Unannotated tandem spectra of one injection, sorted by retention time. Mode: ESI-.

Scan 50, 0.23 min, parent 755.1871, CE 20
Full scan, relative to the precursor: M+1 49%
755.1890 100
635.1415 18
609.1424 14
595.1656 12
594.1666 33
593.1611 44
593.1224 18
429.0886 44
414.0947 11
413.0897 37
371.0756 15
369.0611 24
357.0714 11
341.0669 16
339.0508 21
327.0559 28
309.0456 33
299.0461 8
293.0433 39
281.0654 15
179.0332 21
179.0255 9

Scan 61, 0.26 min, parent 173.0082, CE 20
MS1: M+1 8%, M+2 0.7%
124.9957 100

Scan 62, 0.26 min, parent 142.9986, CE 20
112.9919 100

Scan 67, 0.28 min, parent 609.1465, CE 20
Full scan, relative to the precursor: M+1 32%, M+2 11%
609.1404 76
489.1024 49
465.1670 14
429.0821 26
385.0725 10
369.0899 12
357.0652 15
353.0357 7
341.0609 11
340.0462 10
327.0505 22
326.0438 7
325.0311 11
311.0453 7
310.0507 10
309.0373 52
300.0609 8
299.0570 10
298.0493 100
297.0388 13
285.0483 18
282.0530 8

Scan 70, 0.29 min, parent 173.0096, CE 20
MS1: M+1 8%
124.9868 100

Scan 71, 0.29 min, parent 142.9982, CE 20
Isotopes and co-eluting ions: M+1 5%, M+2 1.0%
124.9858 100

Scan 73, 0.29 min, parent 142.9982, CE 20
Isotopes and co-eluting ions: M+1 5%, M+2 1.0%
124.9920 100

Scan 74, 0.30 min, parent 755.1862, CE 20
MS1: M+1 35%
755.1886 100
635.1169 12
609.1479 15
594.1595 21
593.1539 68
591.1463 11
474.0975 18
473.1381 8
429.0858 26
414.0983 16
413.0938 48
351.0578 8
341.0708 22
339.0607 10
327.0642 9
327.0377 10
323.0535 8
309.0435 26
298.0420 14
294.0500 16
293.0483 60
181.0437 9

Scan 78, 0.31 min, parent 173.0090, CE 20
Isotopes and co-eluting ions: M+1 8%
124.9858 100

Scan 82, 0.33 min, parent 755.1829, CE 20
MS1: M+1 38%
755.1899 100
635.1515 10
609.1241 13
594.1707 13
593.1553 47
429.0888 11
414.0924 7
413.0951 36
369.0678 10
357.2586 10
339.0636 12
326.0702 8
311.0580 6
310.0449 9
309.0414 16
293.2425 7
293.0618 8
293.0425 17
282.0709 6
281.0605 9
251.0701 7
179.0327 7

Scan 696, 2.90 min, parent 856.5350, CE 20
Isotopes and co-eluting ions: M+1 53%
856.5304 19
824.5444 27
823.6659 7
823.5271 43
822.7230 8
822.5377 100
768.4446 5
621.3674 3
562.3104 8
474.2664 4
407.0136 3
367.2734 3
366.2834 5
365.2742 15
348.2679 7
347.2556 64
310.1165 3
293.1655 10
279.2251 6
278.2275 4
277.2160 33
140.0169 3

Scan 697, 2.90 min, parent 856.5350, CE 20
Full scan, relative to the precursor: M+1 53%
856.5405 4
824.5280 8
823.5300 27
822.5258 100
769.4349 3
621.6470 2
474.2477 2
365.2689 8
348.2661 6
348.2486 8
347.2587 56
278.2279 8
277.2189 36
226.0128 9
152.9997 3

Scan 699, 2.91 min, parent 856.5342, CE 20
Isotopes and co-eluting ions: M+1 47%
824.5283 17
823.5432 34
822.5325 100
821.4058 5
793.4970 5
769.5082 2
565.9642 2
474.2623 9
366.2945 3
365.4088 4
365.2652 12
349.6529 7
348.2526 36
347.2612 72
303.2749 3
279.2247 8
278.2308 6
277.2174 72
140.0135 5
101.0661 3

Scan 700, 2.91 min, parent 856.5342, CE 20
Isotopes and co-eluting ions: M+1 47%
824.5472 9
823.5361 63
822.5289 100
773.5312 3
769.4454 3
768.4636 2
641.3807 2
600.3529 2
521.6998 2
474.2614 6
458.2402 2
365.2768 4
365.2526 7
348.2603 17
348.2124 2
347.3526 2
347.2578 70
304.2746 3
294.2003 6
279.2378 6
278.2184 10
277.2160 50

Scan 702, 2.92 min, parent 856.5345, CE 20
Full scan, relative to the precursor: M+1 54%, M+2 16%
825.5789 3
824.5400 25
823.5311 43
822.5287 100
780.5063 2
626.3643 4
563.2543 17
474.2620 8
474.2259 3
366.2700 11
365.3055 3
365.2788 6
350.2791 5
350.1706 2
348.2666 26
347.2595 96
347.2232 4
341.3662 4
278.2247 16
277.2152 68
176.9617 5
140.0161 3

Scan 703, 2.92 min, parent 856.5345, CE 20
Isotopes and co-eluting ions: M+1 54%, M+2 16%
824.5247 14
824.1896 2
823.5383 38
822.5270 100
474.2550 11
366.2660 7
365.2696 4
365.2486 2
359.4323 6
348.2847 3
348.2624 7
347.3906 2
347.2592 58
278.2213 8
277.2166 36
196.0378 3
184.8204 3

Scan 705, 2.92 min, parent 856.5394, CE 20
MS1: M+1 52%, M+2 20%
827.0502 2
824.5366 9
823.5316 39
822.5330 100
768.4271 3
563.3279 2
562.3339 4
474.3905 7
367.2458 2
366.2928 4
365.2669 15
348.2566 12
347.2617 48
321.1397 5
294.2012 3
278.2161 8
277.2182 59
275.2079 3
267.2000 3

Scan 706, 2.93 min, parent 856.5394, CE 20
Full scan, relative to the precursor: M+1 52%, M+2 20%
856.5320 13
824.5499 12
823.5388 78
822.5309 100
768.4316 7
562.2991 3
475.2707 3
474.2648 16
366.2701 5
365.2787 16
365.2572 10
348.2569 18
347.2591 68
279.2362 4
278.2148 20
277.2356 6
277.2155 40
214.0398 4
196.1107 13
196.0442 7
196.0073 3
185.1578 3

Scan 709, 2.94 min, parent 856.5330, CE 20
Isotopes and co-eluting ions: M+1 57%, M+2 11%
856.5279 21
824.5208 14
823.5284 51
822.5350 100
810.0407 3
800.3945 3
768.3842 4
523.0413 4
476.2671 4
475.8267 3
474.2357 10
400.2332 3
365.2703 18
348.2567 19
347.2630 82
311.1774 3
293.1837 3
278.2205 5
277.2173 54
261.9850 5
194.0252 3
129.0941 3

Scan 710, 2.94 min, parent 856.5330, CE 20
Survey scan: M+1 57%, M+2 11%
824.5224 18
823.5493 46
823.4892 13
822.5283 100
769.4645 3
668.5601 6
563.3279 4
474.2741 7
473.2721 4
366.2776 8
365.2679 5
349.2815 4
348.2568 12
347.2622 56
293.1701 5
279.2354 3
278.2181 14
277.3256 13
277.2208 38
267.1917 3
237.1813 5
139.9999 12

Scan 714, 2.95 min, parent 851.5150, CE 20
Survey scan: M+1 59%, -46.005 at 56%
789.6759 10
789.5250 21
787.5554 17
787.4956 25
653.4174 11
528.2795 23
527.2899 80
513.3031 24
511.2623 19
366.2789 14
365.2693 8
348.2485 8
340.3532 13
292.2001 16
291.1969 100
279.2315 9
277.2295 51
277.2090 42
274.1938 13
253.1640 16
209.1152 10
183.0234 19

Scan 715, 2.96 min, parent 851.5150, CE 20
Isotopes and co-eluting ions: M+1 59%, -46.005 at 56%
723.4292 21
635.2570 18
574.2256 18
527.2573 18
370.7082 18
342.1630 16
341.0638 15
292.2119 20
292.1891 18
291.1998 100
278.1540 19
277.2234 36
277.2075 57
259.8896 78
111.0792 19

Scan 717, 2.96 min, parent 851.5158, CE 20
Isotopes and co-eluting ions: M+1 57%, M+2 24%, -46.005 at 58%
851.5225 7
835.5187 10
805.5014 17
790.5252 7
788.5109 12
787.5203 7
774.5076 15
528.2820 6
527.2906 29
514.3129 6
513.3040 8
510.2445 16
335.1521 8
291.1917 100
278.2266 16
278.1988 10
277.2169 49
277.2018 16
255.0953 6
253.0927 16
235.0849 8
131.0342 20

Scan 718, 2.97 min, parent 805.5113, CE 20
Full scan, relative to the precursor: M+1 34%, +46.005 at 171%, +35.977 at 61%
726.4279 6
615.1921 8
527.2607 20
510.2833 5
294.2093 9
292.2074 5
292.1889 11
291.2038 44
278.2245 29
277.2170 100
275.2007 6
253.0925 11
248.2180 6
235.0909 5
235.0776 8
213.9589 6
179.1754 4
155.1042 7
113.0217 8
111.0875 6
105.1452 4

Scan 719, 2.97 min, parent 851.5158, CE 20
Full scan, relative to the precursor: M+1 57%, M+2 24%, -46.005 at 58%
556.2194 15
473.1824 15
347.2556 8
291.2010 27
278.2149 9
277.2189 100
255.2294 12
253.1127 11
253.0843 8
222.1656 12
111.0083 14

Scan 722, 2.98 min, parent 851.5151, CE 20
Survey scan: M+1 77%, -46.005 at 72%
788.4926 4
787.5030 9
779.4194 4
766.2153 4
529.2684 4
528.3022 8
527.2746 13
510.2787 6
331.7680 11
292.2172 5
291.2002 100
291.1541 4
278.2214 19
277.2186 40
275.2112 8
273.1901 21
259.0175 4
253.0970 12
235.0849 12
235.0681 7
205.1944 9
171.1055 3

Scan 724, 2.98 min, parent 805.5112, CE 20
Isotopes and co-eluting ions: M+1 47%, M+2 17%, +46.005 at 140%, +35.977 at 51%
635.3707 4
529.2615 4
527.2567 4
405.0347 7
347.2563 4
309.2074 10
292.2093 13
292.1893 4
291.1951 71
279.2380 18
278.2199 15
277.2232 100
247.2105 4
172.1020 6
165.1246 5
121.1022 6
111.0816 5

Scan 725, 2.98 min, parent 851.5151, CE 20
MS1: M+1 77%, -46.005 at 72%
455.3368 16
347.2568 17
334.2306 14
292.2052 23
291.2145 74
291.1811 18
278.2259 13
277.2165 100
191.9415 13

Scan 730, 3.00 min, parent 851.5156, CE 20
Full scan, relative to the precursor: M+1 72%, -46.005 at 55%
831.4086 14
711.3308 16
622.2927 21
527.2954 13
495.2064 13
430.0983 17
292.1993 15
277.2130 100
263.1737 27
255.2388 17
255.2224 31
210.9068 35
149.1947 14
128.9775 16

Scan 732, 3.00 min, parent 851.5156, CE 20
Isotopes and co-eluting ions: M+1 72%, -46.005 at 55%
527.2808 79
293.2024 59
291.1838 100
219.1732 62
217.0243 56

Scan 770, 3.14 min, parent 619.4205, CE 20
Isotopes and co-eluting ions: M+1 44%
101.0228 100

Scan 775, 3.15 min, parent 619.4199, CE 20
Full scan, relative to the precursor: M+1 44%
619.4402 100

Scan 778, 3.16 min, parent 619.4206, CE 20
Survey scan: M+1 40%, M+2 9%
283.2699 100

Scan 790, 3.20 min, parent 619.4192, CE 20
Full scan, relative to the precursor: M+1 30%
313.7733 100

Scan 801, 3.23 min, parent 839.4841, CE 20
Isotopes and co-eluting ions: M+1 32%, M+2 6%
839.4840 100
837.6029 1
837.4791 50
562.2629 1
561.2726 3
560.2693 6
559.2519 3
277.2164 2
227.0062 3
226.0111 3
225.0071 16
206.9965 3
164.9860 6
152.9877 2
148.9901 2
125.0293 1

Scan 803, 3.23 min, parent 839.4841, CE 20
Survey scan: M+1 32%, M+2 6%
839.4870 100
837.4821 58
561.2568 4
560.2706 7
559.2944 2
559.2578 6
277.2183 2
227.0135 2
226.0090 4
225.0069 23
206.9920 1
164.9864 5
152.9871 2
148.9947 1
148.9834 2

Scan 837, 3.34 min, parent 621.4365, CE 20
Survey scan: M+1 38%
613.4359 64
612.4188 50
611.4250 86
601.8026 100
289.1426 75
267.0901 64
253.2299 53
178.8431 97
172.8666 81
110.9083 50
101.0204 67

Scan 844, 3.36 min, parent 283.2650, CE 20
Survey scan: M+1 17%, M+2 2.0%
283.2668 100
176.8379 12
150.9321 6

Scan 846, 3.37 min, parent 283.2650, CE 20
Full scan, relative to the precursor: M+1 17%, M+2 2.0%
283.2666 100

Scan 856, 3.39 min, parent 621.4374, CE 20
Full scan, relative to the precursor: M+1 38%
372.6993 100

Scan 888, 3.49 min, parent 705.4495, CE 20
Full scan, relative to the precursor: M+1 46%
705.4577 14
445.4467 4
445.2357 4
428.2212 2
278.2417 2
278.2202 15
277.2196 100

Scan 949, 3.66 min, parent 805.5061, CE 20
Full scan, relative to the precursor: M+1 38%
764.5104 26
759.4969 7
553.3128 9
507.5634 8
443.1263 24
427.1371 7
402.9034 10
288.8876 11
278.2198 22
277.3126 32
277.2178 57
270.9660 7
264.2124 16
263.2074 100
263.1802 9
255.2297 7
253.2105 32
241.0093 11
193.9111 7
179.0710 7
152.9941 20

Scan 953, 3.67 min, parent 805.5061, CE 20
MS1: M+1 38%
553.3069 4
529.3111 4
529.2717 4
513.3152 8
499.3033 5
441.1369 4
425.1116 8
417.1794 4
379.1510 7
297.1143 6
291.1914 16
278.2095 5
277.2160 100
277.1782 6
264.2078 15
263.3237 4
263.2015 7
255.2006 4
253.1049 10
235.0879 10
193.9119 4
164.9179 8

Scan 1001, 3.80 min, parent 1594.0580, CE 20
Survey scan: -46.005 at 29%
1548.0908 3
1502.2670 3
1450.0986 2
1034.7821 6
820.6075 7
820.5283 26
819.5270 100
774.5170 6
773.7625 6
773.5263 26
614.9030 5
571.8333 4
513.3052 9
278.2238 10
277.3145 18
277.2157 58

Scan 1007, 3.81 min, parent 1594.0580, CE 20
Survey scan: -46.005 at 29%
820.5186 25
819.5311 100
773.5247 26
513.2975 3
278.2221 13
278.2011 6
277.2163 61

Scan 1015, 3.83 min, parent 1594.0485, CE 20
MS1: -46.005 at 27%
1548.0531 4
1341.0353 5
1069.5201 4
845.5587 4
820.5381 25
819.5214 100
818.5683 5
773.5387 5
514.2996 5
513.3173 11
441.7998 4
430.2924 9
277.2206 41

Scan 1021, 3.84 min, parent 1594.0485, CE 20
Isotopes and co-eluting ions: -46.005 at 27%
1592.0939 36
1534.8928 60
820.5325 40
819.5466 100
767.5184 88
495.3050 44
277.2068 68

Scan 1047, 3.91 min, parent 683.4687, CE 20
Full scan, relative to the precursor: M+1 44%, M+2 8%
563.7894 3
549.7641 4
524.1711 4
280.2375 2
279.2332 11
278.2181 10
277.2987 4
277.2193 100
256.2369 2
255.2313 58
251.2025 7
234.2285 10
166.9982 5

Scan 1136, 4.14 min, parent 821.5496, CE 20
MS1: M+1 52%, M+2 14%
821.5525 100
808.9183 1
764.5333 1
763.5195 1
762.5126 1
732.4000 1
720.9764 1
671.4652 1
566.1497 1
565.2977 1
538.2925 2
538.2643 1
537.2690 2
277.2131 5
255.2289 1
226.0163 1
225.0099 8
206.9990 1
166.9754 3
164.9931 2
164.9803 1
126.0367 1

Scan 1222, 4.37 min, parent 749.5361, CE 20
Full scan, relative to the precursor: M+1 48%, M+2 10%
749.5392 100
674.4615 6
513.3138 2
512.3259 5
512.2962 4
511.3006 9
419.2628 4
284.2740 15
283.2679 54
265.0790 3
256.2583 3
256.2317 25
255.2347 76
227.0344 3
171.0062 5
152.9940 9
110.9853 2

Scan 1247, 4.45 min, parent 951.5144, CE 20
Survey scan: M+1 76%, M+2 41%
951.5156 100
908.5305 2
907.5226 5
906.5193 7
905.5119 9
629.2172 2
628.2094 5
627.2080 9
626.2046 8
611.1929 1
596.1906 1
557.1923 8
556.1888 17
555.1909 37
555.0912 1
554.1836 11
553.1828 3
551.1951 2
542.1687 3
541.1698 8
540.1682 17
497.1821 2

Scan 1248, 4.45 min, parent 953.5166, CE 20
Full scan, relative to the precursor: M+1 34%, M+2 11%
953.5164 100
951.5157 55
908.5306 4
907.5170 9
906.5135 12
905.5172 4
629.2151 6
628.2047 12
627.2091 11
626.2105 6
569.1996 2
558.1926 5
557.1915 20
556.1889 38
555.1876 38
554.1846 15
553.1835 5
552.1943 2
542.1749 8
541.1688 16
540.1672 19
497.1854 2

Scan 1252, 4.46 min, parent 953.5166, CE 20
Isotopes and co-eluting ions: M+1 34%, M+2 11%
953.5185 100
951.5167 52
909.5192 2
908.5231 5
907.5235 10
906.5136 11
905.5104 6
629.2144 6
628.2073 11
627.2111 11
626.2106 8
558.1923 6
557.1922 19
556.1919 37
555.1904 43
554.1802 15
553.1788 5
551.1938 3
543.1742 3
542.1711 10
541.1722 18
540.1682 17

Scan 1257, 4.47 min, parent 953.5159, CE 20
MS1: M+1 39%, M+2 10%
953.5186 100
951.5164 54
909.5268 2
908.5202 5
907.5148 10
906.5128 12
905.5131 6
629.2138 6
628.2127 10
627.2086 12
626.2021 7
558.1938 5
557.1924 21
556.1932 39
555.1895 41
554.1817 16
553.1855 4
551.1915 3
543.1694 2
542.1668 10
541.1696 17
540.1674 18

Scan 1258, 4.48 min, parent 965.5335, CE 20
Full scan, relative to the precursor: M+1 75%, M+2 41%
965.5329 100
907.5272 2
906.5134 8
905.5007 7
628.2068 4
627.2025 7
626.2009 10
594.1591 2
571.1760 2
568.2139 3
559.6160 3
557.1873 5
556.1923 24
555.1866 43
554.1824 14
542.1672 4
541.1639 9
541.1402 3
540.1733 12
524.1845 3
498.1777 2
497.1731 2

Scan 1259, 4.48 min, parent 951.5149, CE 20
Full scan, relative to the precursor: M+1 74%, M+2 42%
951.5143 100
907.5157 4
906.5090 8
905.5081 11
629.2200 2
628.2129 5
627.2100 8
626.2042 9
568.1937 1
557.1927 6
556.1931 17
555.1896 37
554.1829 13
553.1775 4
552.1924 1
551.1902 2
550.1884 1
542.1658 3
541.1705 7
540.1671 17
497.1844 2
482.1600 1

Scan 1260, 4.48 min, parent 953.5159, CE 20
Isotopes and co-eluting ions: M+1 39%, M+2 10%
953.5163 100
951.5159 55
908.5198 5
907.5120 10
906.5114 12
905.5052 6
629.2128 6
628.2097 11
627.2076 11
626.2004 7
558.1942 5
557.1927 20
556.1892 39
555.1887 42
554.1809 14
553.1780 4
551.1894 3
543.1683 3
542.1676 10
541.1702 18
540.1683 15
497.1836 3

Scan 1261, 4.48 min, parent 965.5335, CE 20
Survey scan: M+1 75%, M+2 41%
965.5294 100
907.5264 4
906.5301 6
905.5152 9
629.2146 3
628.1923 5
627.2047 3
626.2091 10
557.1940 15
556.1958 20
555.1903 32
554.1814 17
554.1290 2
553.1944 4
551.1933 4
542.1857 4
541.2817 2
541.1646 10
540.1690 23
538.1753 3
498.2151 2
482.1655 2

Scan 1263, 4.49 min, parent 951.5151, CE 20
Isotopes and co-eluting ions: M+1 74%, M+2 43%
951.5141 100
908.5239 1
907.5182 5
906.5089 8
905.5125 9
629.2172 2
628.2112 5
627.2089 9
626.2049 8
596.1950 1
569.2023 1
557.1886 7
556.1923 17
555.1895 36
554.1842 11
553.1771 3
551.1937 2
550.1866 1
542.1674 3
541.1702 7
540.1674 16
497.1874 2

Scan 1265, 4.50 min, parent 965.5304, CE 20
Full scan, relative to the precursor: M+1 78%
965.5302 100
907.5175 2
906.4931 6
906.1084 3
905.5162 11
627.2158 12
626.2372 2
626.1736 3
611.1899 4
570.2098 3
569.2092 3
568.1874 2
557.1981 4
556.2024 19
555.1852 47
554.1847 10
550.1807 3
542.1674 2
541.1646 9
540.1697 9
540.1464 3
497.1805 3

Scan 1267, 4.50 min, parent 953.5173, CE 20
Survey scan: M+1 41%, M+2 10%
953.5162 100
951.5126 51
908.5255 4
907.5118 10
906.5104 12
905.5093 4
629.2131 5
628.2118 12
627.2061 13
626.2017 7
558.1915 5
557.1911 20
556.1912 37
555.1888 42
554.1813 14
553.1810 4
552.1977 3
551.1912 3
543.1653 3
542.1672 10
541.1694 16
540.1667 14

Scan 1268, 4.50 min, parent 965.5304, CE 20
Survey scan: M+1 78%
965.5253 100
907.8256 2
907.5095 3
906.4999 4
905.5018 3
628.1993 2
627.2034 4
626.2212 2
626.1991 3
569.1979 3
557.1925 3
556.1888 15
555.1890 34
554.1797 16
553.1655 2
542.1593 3
541.1811 4
540.1627 10
498.1997 1
497.1866 4
496.1832 2
482.1636 2

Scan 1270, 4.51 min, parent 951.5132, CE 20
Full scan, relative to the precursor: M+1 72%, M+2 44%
951.5140 100
908.5293 1
907.5145 5
906.5109 6
905.5088 9
629.2123 2
628.2127 5
627.2083 8
626.2043 9
569.2055 1
557.1918 6
556.1914 17
555.1895 37
554.1819 13
553.1785 3
552.1954 1
551.1932 2
542.1680 3
541.1700 7
540.1661 16
497.1821 2
482.1620 1

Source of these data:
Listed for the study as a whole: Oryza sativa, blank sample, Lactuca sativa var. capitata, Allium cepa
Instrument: Waters Xevo G2 Q-Tof
Sample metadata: tissue: leaf, stem; cultivar: Panna; organism: Cucumis melo var. cantalupo
Project: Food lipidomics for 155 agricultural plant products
